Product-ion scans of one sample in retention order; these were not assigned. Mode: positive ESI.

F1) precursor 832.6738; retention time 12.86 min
m/z 144.941 10.8, 146.980 9.7, 158.965 9.2, 171.102 12.2, 173.081 8.6, 200.956 10.2, 216.927 7.9, 226.955 37.2, 231.072 9.7, 238.107 8.8, 265.960 7.4, 270.983 14.8, 273.181 11.1, 277.249 9.3, 284.923 7.8, 294.943 15.9, 307.184 11.5, 309.176 9.0, 352.903 23.1, 362.932 10.4, 421.904 7.9, 422.893 22.8, 422.944 7.2, 459.134 8.6, 473.904 9.7, 548.827 7.8, 558.930 7.8, 602.840 9.2, 695.536 9.5, 748.779 9.9, 766.538 8.8, 775.546 7.4, 780.564 9.0, 782.573 8.6, 830.588 8.1, 832.673 100.0.

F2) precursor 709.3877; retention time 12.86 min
m/z 90.980 20.8, 123.081 16.5, 158.970 17.9, 200.950 15.4, 226.956 79.2, 243.940 16.5, 255.122 17.9, 268.971 17.9, 298.925 18.3, 301.110 25.8, 352.901 22.2, 362.935 15.8, 368.091 17.2, 369.895 16.5, 420.891 16.8, 430.937 21.1, 437.185 20.1, 439.168 21.9, 448.961 16.1, 502.867 18.3, 551.308 19.4, 563.276 15.8, 570.388 17.9, 608.595 16.8, 633.616 19.4, 643.403 19.4, 643.538 100.0, 644.534 59.1, 663.441 16.5, 664.456 19.0, 667.240 17.2, 669.488 15.8, 706.517 19.7, 707.488 17.9, 707.633 17.2, 709.390 47.7.

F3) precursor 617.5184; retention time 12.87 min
m/z 113.134 16.2, 129.987 11.2, 135.001 23.4, 159.968 13.7, 166.061 16.2, 191.027 16.5, 197.957 10.9, 200.948 21.8, 219.144 8.7, 226.952 20.3, 278.928 11.8, 279.237 14.6, 289.172 16.8, 294.936 12.8, 297.224 13.4, 298.914 13.7, 298.949 13.4, 313.273 13.7, 335.262 12.5, 340.308 38.6, 345.215 9.7, 346.029 17.8, 347.263 16.2, 361.267 15.9, 379.914 12.5, 401.951 19.6, 429.241 10.0, 450.265 12.8, 475.031 10.3, 513.288 17.8, 531.422 12.5, 534.008 13.4, 542.277 19.0, 615.448 14.0, 615.508 13.1, 617.515 100.0.

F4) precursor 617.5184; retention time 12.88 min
m/z 129.991 24.2, 130.992 15.6, 140.955 15.6, 145.101 19.2, 146.988 20.5, 158.967 17.9, 159.968 14.2, 200.959 18.2, 211.096 19.9, 216.925 49.3, 218.926 12.6, 226.951 32.1, 265.972 22.2, 270.982 29.8, 276.097 21.5, 288.901 22.5, 294.940 17.6, 298.925 14.2, 306.086 14.2, 309.169 16.9, 313.270 32.8, 327.151 27.8, 336.259 18.9, 336.924 17.9, 339.313 20.2, 366.919 15.6, 367.911 16.2, 405.130 13.9, 444.250 17.2, 501.315 12.9, 502.483 14.6, 510.559 12.2, 520.818 12.6, 538.303 14.2, 615.473 14.6, 617.516 100.0.

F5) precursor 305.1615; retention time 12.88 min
m/z 91.054 32.1, 212.234 100.0, 214.248 38.5, 224.795 47.7, 276.180 44.0, 289.172 52.3, 303.151 34.9, 303.203 44.9, 305.160 86.2.

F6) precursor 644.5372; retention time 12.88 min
m/z 129.987 22.9, 158.964 69.2, 159.968 17.5, 177.052 17.5, 200.951 15.4, 208.954 15.4, 216.931 16.2, 226.775 15.4, 226.962 40.0, 236.996 17.9, 239.970 20.4, 248.999 23.3, 265.975 22.5, 267.133 21.2, 270.975 19.6, 305.241 29.2, 322.177 18.7, 339.298 41.3, 340.297 22.5, 361.265 16.7, 369.204 14.6, 378.910 19.2, 379.922 16.2, 439.139 15.4, 447.899 36.7, 448.948 18.3, 460.837 16.2, 502.885 17.5, 508.587 20.0, 517.250 18.7, 556.946 15.0, 576.374 19.6, 610.236 15.4, 624.845 25.0, 632.455 19.6, 644.542 100.0.

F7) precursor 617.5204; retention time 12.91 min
m/z 104.107 20.9, 106.951 19.4, 134.999 12.7, 144.931 17.2, 158.963 23.9, 162.051 14.6, 163.114 13.4, 226.955 46.6, 227.978 20.5, 230.931 25.8, 254.280 20.2, 265.967 16.4, 270.982 21.3, 278.191 20.9, 300.917 19.8, 306.254 14.9, 313.277 32.5, 314.271 22.8, 330.894 15.3, 335.259 19.8, 336.270 13.4, 339.291 19.4, 339.324 20.2, 361.288 27.6, 362.268 15.3, 362.916 19.4, 366.900 21.6, 401.943 23.1, 404.926 18.3, 427.227 17.2, 441.942 19.0, 445.216 17.2, 465.218 14.9, 481.145 17.5, 558.516 17.2, 617.516 100.0.

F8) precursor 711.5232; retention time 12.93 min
m/z 129.996 12.5, 135.006 12.5, 138.132 13.2, 150.128 13.2, 197.980 9.6, 200.959 11.5, 226.952 22.8, 229.902 10.6, 243.950 9.2, 268.945 9.9, 270.972 9.2, 294.932 11.5, 362.929 9.6, 430.922 9.9, 437.190 10.8, 438.856 10.8, 439.214 10.4, 446.910 12.5, 502.887 9.6, 507.277 10.1, 509.292 9.4, 514.912 8.9, 553.335 13.2, 573.487 19.1, 584.804 12.7, 642.540 9.9, 643.266 12.5, 643.532 100.0, 644.532 22.4, 645.530 24.9, 648.623 9.9, 672.272 9.9, 692.802 9.4, 704.318 10.6, 708.482 11.5, 709.175 16.2.

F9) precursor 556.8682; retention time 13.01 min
m/z 135.005 25.6, 138.092 24.2, 158.965 35.5, 159.983 31.8, 200.955 16.1, 209.077 22.8, 216.924 100.0, 217.177 7.1, 217.274 11.4, 226.954 73.4, 227.960 18.0, 231.072 36.0, 236.139 19.9, 284.916 22.3, 298.914 11.8, 308.910 9.5, 311.307 29.9, 338.910 30.8, 342.857 15.6, 362.935 21.8, 366.905 19.9, 398.877 15.6, 408.900 15.6, 460.342 19.9, 468.207 21.3, 486.437 22.8, 502.894 16.1, 554.380 17.5.

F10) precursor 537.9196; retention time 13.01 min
m/z 129.989 33.6, 140.144 8.0, 158.964 24.6, 177.094 13.1, 193.079 11.6, 197.977 22.8, 198.958 13.6, 200.955 100.0, 226.951 10.6, 227.054 7.8, 239.972 10.3, 252.918 9.3, 254.271 12.5, 256.264 15.1, 265.968 18.1, 265.993 8.0, 266.912 8.8, 266.970 19.6, 282.323 10.1, 284.298 10.3, 284.933 10.1, 286.312 8.4, 287.020 8.4, 296.326 9.3, 298.921 9.3, 309.995 11.4, 341.175 10.3, 371.182 8.6, 399.159 8.8, 401.297 11.2, 420.838 7.1, 426.035 6.5, 433.096 6.7, 505.320 12.7, 507.874 11.2, 521.345 9.3.

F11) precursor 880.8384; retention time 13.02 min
m/z 150.126 40.4, 200.951 29.2, 217.107 28.6, 226.952 100.0, 265.971 27.3, 284.913 27.3, 336.937 28.0, 338.280 31.7, 362.836 29.8, 378.902 31.1, 401.931 34.8, 410.201 31.1, 472.914 31.7, 473.906 29.8, 474.955 72.1, 537.920 66.5, 540.901 54.1, 566.903 32.9, 568.916 28.0, 605.462 42.2, 606.922 44.1, 608.900 100.0, 676.881 56.5, 683.303 31.7, 697.405 28.6, 726.638 32.3, 741.893 28.0, 752.819 28.0, 774.798 45.3, 801.763 28.6, 808.409 32.3, 845.134 29.2, 862.507 31.7, 877.716 38.5, 878.534 31.7, 878.652 33.5.

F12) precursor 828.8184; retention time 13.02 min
m/z 129.985 28.7, 184.074 35.7, 200.953 73.1, 216.925 56.7, 226.952 100.0, 236.990 36.3, 286.956 32.7, 294.942 35.7, 336.946 33.3, 352.906 59.7, 354.905 30.4, 362.930 57.3, 364.936 35.1, 404.927 55.0, 420.888 46.2, 421.920 31.0, 422.894 33.3, 430.922 53.8, 469.929 29.8, 488.890 28.1, 489.912 29.2, 498.913 35.1, 531.560 31.0, 557.876 39.2, 615.009 33.9, 628.851 44.4, 638.847 50.9, 649.525 32.7, 693.563 29.8, 702.877 28.7, 756.569 39.2, 757.551 28.7, 757.584 63.1, 764.534 31.6, 766.588 30.4, 769.494 40.9.

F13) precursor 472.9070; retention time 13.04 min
m/z 135.004 84.0, 158.970 40.3, 174.953 55.5, 195.100 58.8, 200.957 100.0, 201.193 22.7, 201.951 36.1, 202.990 23.5, 203.030 40.3, 209.092 54.6, 236.057 19.3, 312.879 29.4, 330.891 41.2, 339.165 31.1, 425.332 46.2, 470.388 38.6, 471.265 5.9, 471.304 31.1, 471.351 19.3.

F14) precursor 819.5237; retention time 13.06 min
m/z 158.966 39.3, 184.074 22.6, 198.981 25.6, 200.950 20.5, 216.937 28.2, 226.955 100.0, 228.963 21.8, 242.928 26.5, 272.974 21.4, 336.913 27.3, 341.050 22.6, 342.868 22.2, 344.879 25.2, 352.901 17.1, 362.931 18.4, 366.915 28.6, 378.927 17.9, 404.922 19.2, 410.890 18.8, 411.875 24.4, 412.934 18.4, 415.028 19.7, 420.887 21.8, 431.923 21.4, 480.839 21.8, 488.885 17.9, 504.886 22.6, 511.270 17.9, 515.897 22.2, 695.562 17.9, 734.864 23.5, 756.553 46.1, 792.974 22.2, 801.588 19.2, 817.566 23.9, 819.517 68.0.

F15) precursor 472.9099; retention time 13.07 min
m/z 90.977 23.1, 116.055 29.0, 135.006 40.2, 139.036 28.4, 158.965 29.6, 158.990 20.1, 167.014 21.3, 172.124 31.4, 198.997 28.4, 200.955 100.0, 201.959 32.0, 202.064 14.8, 204.111 12.4, 204.928 29.0, 220.141 34.9, 223.098 25.4, 226.962 33.7, 268.899 23.1, 268.938 23.1, 270.985 27.8, 330.888 21.9, 360.331 29.0, 430.842 21.9, 471.273 42.6, 471.358 30.2.

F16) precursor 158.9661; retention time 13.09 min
m/z 131.074 53.2, 132.083 35.1, 145.080 22.5, 146.085 100.0.

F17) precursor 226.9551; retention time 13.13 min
m/z 107.068 23.4, 122.074 45.0, 133.082 40.6, 139.053 100.0, 167.070 49.6, 168.080 49.6, 169.091 27.9, 183.098 46.9, 184.837 5.4, 211.112 33.3, 212.121 39.6, 213.143 29.7, 224.148 59.5, 225.138 37.8.

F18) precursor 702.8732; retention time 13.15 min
m/z 158.966 10.7, 184.074 3.6, 226.954 100.0, 227.958 6.3, 294.943 12.7, 362.931 26.9, 364.927 3.2, 430.918 10.4.

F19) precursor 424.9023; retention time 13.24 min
m/z 125.004 27.2, 140.913 20.8, 158.968 24.5, 163.021 33.2, 166.063 21.1, 182.931 26.0, 194.936 20.4, 206.941 41.9, 208.017 23.8, 214.919 100.0, 220.937 81.9, 221.084 20.8, 230.945 22.6, 232.931 33.6, 236.925 24.9, 238.079 31.7, 238.952 24.9, 242.926 30.2, 243.127 22.3, 250.940 43.8, 264.273 22.3, 268.961 20.8, 274.169 27.5, 313.212 21.5, 317.089 23.8, 321.215 29.1, 331.220 38.9, 336.869 23.0, 339.224 26.0, 342.190 25.7, 347.221 26.0, 348.871 22.3, 350.855 26.8, 375.285 22.3, 381.774 28.3, 419.262 26.8.

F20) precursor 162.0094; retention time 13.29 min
m/z 97.966 33.6, 114.919 42.3, 116.074 4.4, 117.932 31.4, 120.084 47.4, 121.088 49.6, 122.949 32.8, 126.969 43.8, 134.094 60.6, 134.944 45.3, 135.107 100.0, 135.131 38.0, 138.968 34.3, 140.913 41.6, 140.965 29.9, 146.084 49.6, 147.100 38.7, 148.106 35.0, 148.977 32.8, 149.116 33.6, 158.973 44.5, 159.191 11.7.

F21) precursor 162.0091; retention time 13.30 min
m/z 94.066 25.3, 98.002 38.5, 100.953 30.1, 101.952 34.9, 102.026 4.8, 102.048 30.7, 107.052 39.2, 107.072 30.7, 110.008 27.7, 116.933 45.2, 118.070 29.5, 118.963 31.3, 122.019 19.9, 122.949 27.7, 131.062 33.1, 134.097 60.8, 134.945 28.3, 135.103 100.0, 136.936 34.3, 140.963 59.6, 145.080 37.4, 146.084 66.8, 148.120 28.3, 149.121 34.9, 152.950 62.1, 158.971 22.3.

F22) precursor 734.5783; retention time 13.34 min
m/z 98.985 12.9, 104.108 11.8, 125.001 5.8, 184.075 100.0, 185.079 17.8, 232.936 6.9, 278.085 7.2, 392.913 12.9, 418.884 7.2, 466.860 9.8, 491.194 4.0, 496.350 7.7, 542.820 5.8, 550.777 4.2, 573.472 5.9, 574.903 5.5, 591.063 7.4, 592.796 4.2, 604.771 6.5, 615.750 7.2, 616.767 3.6, 617.222 4.8, 626.817 4.9, 636.736 5.3, 639.733 3.5, 640.770 6.4, 650.723 4.9, 658.784 6.2, 668.753 7.4, 672.747 5.9, 674.756 5.5, 688.771 6.8, 692.788 7.8, 734.587 13.6.

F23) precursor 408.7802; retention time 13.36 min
m/z 206.933 29.4, 250.942 52.9, 293.868 35.3, 294.257 28.5, 295.197 76.0, 296.200 56.5, 299.886 31.2, 300.923 46.6, 306.905 28.1, 310.916 46.6, 311.184 29.4, 313.211 53.4, 318.876 30.8, 319.247 29.9, 326.877 27.1, 327.891 28.5, 330.167 29.9, 331.220 100.0, 331.358 29.4, 336.175 28.1, 339.225 43.4, 342.885 31.7, 345.210 50.2, 346.207 29.4, 349.009 30.8, 354.885 29.4, 356.398 30.3, 359.885 33.0, 364.924 32.1, 365.853 31.7, 368.843 32.6, 373.967 29.4, 379.464 32.6, 387.872 48.4, 396.888 27.6, 407.203 28.1.

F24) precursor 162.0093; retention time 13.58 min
m/z 89.081 8.7, 97.976 34.8, 101.949 50.4, 102.951 48.7, 104.022 35.6, 106.012 42.6, 107.079 58.3, 115.971 53.9, 116.934 62.6, 120.084 46.1, 122.022 46.1, 122.975 10.4, 123.950 52.2, 124.975 40.9, 127.935 55.7, 133.075 36.5, 133.980 66.9, 134.060 16.5, 134.099 64.4, 134.941 49.6, 135.108 100.0, 136.935 54.8, 136.951 31.3, 138.949 39.1, 140.033 46.9, 140.962 47.8, 142.986 68.7, 143.948 37.4, 146.084 78.3, 147.093 20.0, 149.117 44.3, 156.814 20.0, 156.976 45.2, 158.968 41.7.

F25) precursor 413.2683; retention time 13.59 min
m/z 115.000 28.0, 180.089 30.6, 238.921 26.7, 249.854 30.2, 256.887 42.2, 274.908 37.9, 282.185 34.1, 304.848 26.3, 305.237 33.2, 310.919 35.4, 314.856 44.0, 316.850 47.9, 322.942 27.1, 323.081 26.7, 332.867 28.9, 332.896 27.1, 334.863 88.4, 336.380 28.0, 336.860 26.7, 340.972 25.4, 341.873 31.0, 342.234 26.7, 349.369 28.4, 350.878 34.9, 350.909 27.1, 352.876 27.6, 359.859 27.6, 368.843 35.8, 368.898 49.6, 369.889 33.6, 370.887 100.0, 371.888 32.8, 384.876 27.1, 386.885 25.4, 388.910 49.1, 407.834 27.6.

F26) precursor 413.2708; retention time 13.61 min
m/z 109.102 24.8, 181.108 24.3, 184.918 24.8, 218.084 24.3, 234.939 26.6, 251.120 23.4, 256.886 50.4, 263.864 25.7, 267.849 24.8, 271.926 26.1, 274.895 54.9, 276.885 23.9, 312.886 30.2, 322.849 26.1, 323.221 25.2, 326.381 28.8, 326.866 28.8, 332.864 26.1, 334.865 63.5, 347.872 27.9, 350.862 26.1, 350.885 49.1, 352.873 100.0, 353.880 47.3, 357.868 26.6, 368.883 45.9, 369.880 24.3, 370.886 65.8, 371.282 24.8, 374.888 26.1, 378.894 32.0, 379.805 28.8, 386.870 26.6, 387.183 24.8, 388.886 45.5, 396.880 23.9.

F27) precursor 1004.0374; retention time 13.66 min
m/z 157.084 18.3, 386.228 21.5, 526.799 43.6, 752.022 32.3, 760.132 34.9, 796.570 13.4, 796.666 21.5, 796.705 21.5, 862.522 21.0, 870.965 25.8, 871.611 24.7, 876.695 16.7, 887.612 33.3, 904.531 21.5, 910.623 19.4, 915.109 24.2, 926.280 15.6, 927.165 10.2, 943.886 19.9, 944.006 100.0, 944.210 11.3, 944.406 16.7, 945.013 55.4, 945.073 14.0, 945.330 10.2, 945.979 12.9, 946.052 15.1, 946.395 9.7, 947.436 13.4, 947.632 13.4, 952.583 17.2.

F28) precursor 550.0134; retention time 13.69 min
m/z 95.012 18.4, 115.960 67.8, 133.976 21.6, 157.086 20.5, 309.211 22.3, 363.242 21.6, 390.857 18.0, 392.874 19.1, 408.912 19.4, 429.884 20.8, 431.867 21.2, 433.034 32.2, 433.813 31.1, 439.819 23.0, 443.341 22.6, 447.815 21.9, 451.491 19.1, 452.832 24.0, 458.810 19.1, 463.786 18.0, 469.806 18.4, 470.967 22.6, 476.824 34.3, 480.486 19.1, 481.935 18.4, 489.990 23.7, 490.065 22.3, 498.505 31.4, 507.506 21.2, 509.494 23.7, 510.006 19.8, 510.510 19.8, 510.852 21.2, 519.008 100.0, 519.511 24.7, 527.489 22.6.

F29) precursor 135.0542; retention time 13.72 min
m/z 88.953 67.2, 90.906 27.5, 106.064 35.1, 110.973 37.4, 116.932 65.5, 120.083 100.0, 120.944 38.0, 121.089 38.0, 130.955 32.2.

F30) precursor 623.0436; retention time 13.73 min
m/z 168.003 31.5, 270.010 25.6, 292.896 29.1, 344.196 27.6, 353.964 21.7, 382.365 24.6, 394.995 28.1, 411.855 26.6, 413.982 22.7, 415.981 24.1, 427.194 24.1, 476.012 20.7, 477.015 21.7, 477.798 39.9, 478.011 38.4, 479.002 22.7, 484.753 25.6, 487.733 21.7, 490.228 30.0, 492.823 21.7, 495.805 22.2, 506.816 21.7, 509.844 25.6, 512.860 35.5, 513.771 25.6, 515.875 39.9, 523.333 23.6, 525.808 23.1, 540.016 51.7, 540.804 28.1, 556.791 24.6, 558.028 26.6, 558.996 25.6, 586.191 27.1, 620.128 22.2, 623.042 100.0.

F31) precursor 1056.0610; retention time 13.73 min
m/z 135.050 62.9, 432.405 5.2, 734.756 46.6, 836.646 27.6, 846.639 20.7, 847.693 17.2, 882.148 44.0, 906.658 34.5, 914.964 46.6, 916.163 58.6, 933.594 48.3, 943.999 100.0, 944.192 19.0, 944.987 38.8, 946.340 53.5, 950.557 15.5, 953.203 15.5, 956.499 14.7.

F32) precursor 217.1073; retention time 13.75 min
m/z 109.994 32.9, 111.008 33.5, 113.963 37.8, 128.989 35.4, 133.970 34.2, 134.949 36.6, 137.933 36.6, 145.027 37.8, 150.014 32.3, 152.938 32.3, 152.954 31.7, 154.921 36.0, 154.943 43.3, 158.927 29.3, 165.922 39.0, 165.987 34.8, 168.967 33.5, 174.932 48.2, 174.971 29.3, 175.968 35.4, 176.934 37.2, 176.976 37.2, 177.041 34.8, 181.993 32.3, 182.931 36.0, 183.944 34.8, 184.945 28.7, 186.092 40.8, 186.978 40.2, 191.938 46.3, 193.002 58.5, 194.939 28.7, 194.975 53.7, 199.999 100.0, 200.942 40.2, 217.104 31.7.

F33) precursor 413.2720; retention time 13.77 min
m/z 133.977 33.5, 140.899 28.4, 246.149 30.0, 259.175 31.0, 265.921 32.0, 274.895 60.4, 276.892 30.5, 278.868 26.9, 283.105 26.9, 292.911 58.4, 302.896 35.0, 309.893 31.5, 314.859 31.0, 314.924 31.0, 316.856 46.7, 317.864 48.2, 325.016 30.5, 327.882 27.9, 329.852 28.4, 329.881 30.0, 330.887 28.9, 332.873 37.1, 334.866 74.1, 345.870 26.9, 348.369 28.4, 352.876 74.1, 353.024 27.4, 354.878 28.4, 355.878 28.9, 357.883 43.1, 368.898 47.7, 370.883 100.0, 371.889 70.1, 372.886 49.8, 375.890 34.5, 388.891 51.3.

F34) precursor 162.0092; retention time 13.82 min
m/z 97.956 41.1, 97.990 34.9, 100.929 45.2, 101.956 24.0, 104.010 38.4, 115.969 50.7, 116.010 27.4, 116.927 36.3, 117.945 11.0, 118.967 30.1, 119.074 32.9, 122.019 34.3, 124.981 36.3, 133.982 100.0, 134.096 39.7, 134.951 51.4, 140.032 42.5, 140.962 38.4, 141.031 15.8, 142.986 38.4, 145.073 23.3, 146.878 28.1, 146.970 34.9, 148.114 47.9, 149.123 39.7, 154.075 42.5, 154.909 41.1, 154.958 37.0, 157.014 16.4, 158.970 37.7.

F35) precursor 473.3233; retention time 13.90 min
m/z 142.952 25.8, 200.080 25.0, 236.075 16.4, 277.156 22.8, 288.117 18.7, 341.848 17.9, 356.240 16.8, 356.866 20.5, 358.358 20.9, 361.935 20.5, 362.882 21.3, 368.301 17.9, 370.891 23.5, 377.953 17.2, 382.879 20.5, 385.219 19.0, 387.371 25.8, 388.927 19.0, 391.853 26.1, 392.874 18.3, 392.902 17.5, 399.028 21.6, 399.414 16.8, 399.871 25.0, 402.654 23.9, 406.838 27.2, 412.227 17.9, 412.789 17.2, 414.841 19.4, 422.051 18.3, 432.794 16.8, 434.352 17.9, 437.914 29.5, 447.858 20.9, 469.797 22.8, 473.329 100.0.

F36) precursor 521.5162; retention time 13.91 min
m/z 168.979 47.2, 385.395 31.9, 390.340 31.9, 395.487 48.5, 397.860 32.5, 398.836 38.6, 400.146 39.3, 404.998 39.3, 407.360 50.3, 409.874 38.0, 410.277 37.4, 414.355 36.8, 420.450 34.4, 421.879 33.1, 424.480 65.0, 435.838 40.5, 442.494 57.0, 443.487 33.7, 443.865 35.0, 446.670 33.1, 450.827 33.1, 451.494 95.7, 451.804 35.6, 462.783 39.3, 480.492 60.7, 480.992 42.9, 481.272 32.5, 488.806 33.7, 489.471 37.4, 489.501 38.6, 498.509 88.3, 498.672 38.6, 499.499 36.2, 507.509 100.0, 508.013 38.6, 519.280 32.5.

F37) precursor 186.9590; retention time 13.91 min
m/z 97.976 36.4, 97.992 100.0, 98.961 47.9, 100.933 47.1, 100.989 37.9, 107.962 82.1, 110.012 41.4, 116.004 32.2, 116.955 38.6, 116.970 85.7, 118.944 39.3, 118.968 73.6, 124.035 48.6, 124.976 44.3, 125.991 35.7, 126.953 32.9, 126.984 40.0, 128.991 42.1, 129.973 39.3, 132.924 45.7, 134.053 46.4, 134.099 38.6, 134.946 41.4, 134.976 58.6, 140.960 37.1, 142.961 34.3, 142.989 89.3, 146.031 36.4, 149.120 37.9, 152.953 38.6, 152.990 35.0, 156.962 43.6, 162.006 36.4, 164.082 42.8, 174.956 36.4, 184.007 39.3.

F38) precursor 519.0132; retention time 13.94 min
m/z 168.979 43.5, 331.224 48.9, 391.873 42.0, 392.894 42.7, 395.486 43.5, 397.463 64.1, 399.846 74.8, 403.773 55.0, 410.435 43.5, 420.801 50.4, 422.841 54.2, 424.483 95.4, 425.825 48.1, 425.854 43.5, 427.848 42.7, 429.843 48.1, 431.888 43.5, 433.834 51.1, 436.844 42.0, 442.486 100.0, 444.020 42.0, 446.140 64.9, 448.923 57.3, 451.491 48.1, 451.990 50.4, 454.303 42.0, 457.811 48.9, 466.082 51.1, 473.861 47.3, 480.491 84.7, 498.481 54.2, 498.517 43.5, 499.503 56.5, 503.711 45.0, 507.466 42.0, 507.511 45.0.

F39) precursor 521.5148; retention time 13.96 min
m/z 321.374 66.2, 323.228 45.7, 360.887 40.2, 376.380 41.7, 387.810 44.1, 393.344 37.0, 395.984 55.9, 404.481 39.4, 407.834 70.1, 415.839 63.0, 416.359 37.8, 417.842 50.4, 418.845 44.9, 424.496 48.8, 429.826 44.9, 435.493 46.5, 442.494 100.0, 443.010 44.1, 443.986 46.5, 444.817 40.9, 445.850 44.1, 450.789 43.3, 451.495 52.0, 452.001 56.7, 456.815 50.4, 459.821 37.8, 478.164 42.5, 479.322 38.6, 480.989 75.6, 486.104 58.3, 496.869 49.6, 498.501 58.3, 499.001 55.9, 499.534 39.4, 507.497 88.2, 509.476 50.4.

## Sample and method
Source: Homo sapiens
MS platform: maXis
Material: sputum
Extract: ethyl acetate then methanol
Method: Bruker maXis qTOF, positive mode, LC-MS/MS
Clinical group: cystic fibrosis
Title: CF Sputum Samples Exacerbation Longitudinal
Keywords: cystic fibrosis, sputum
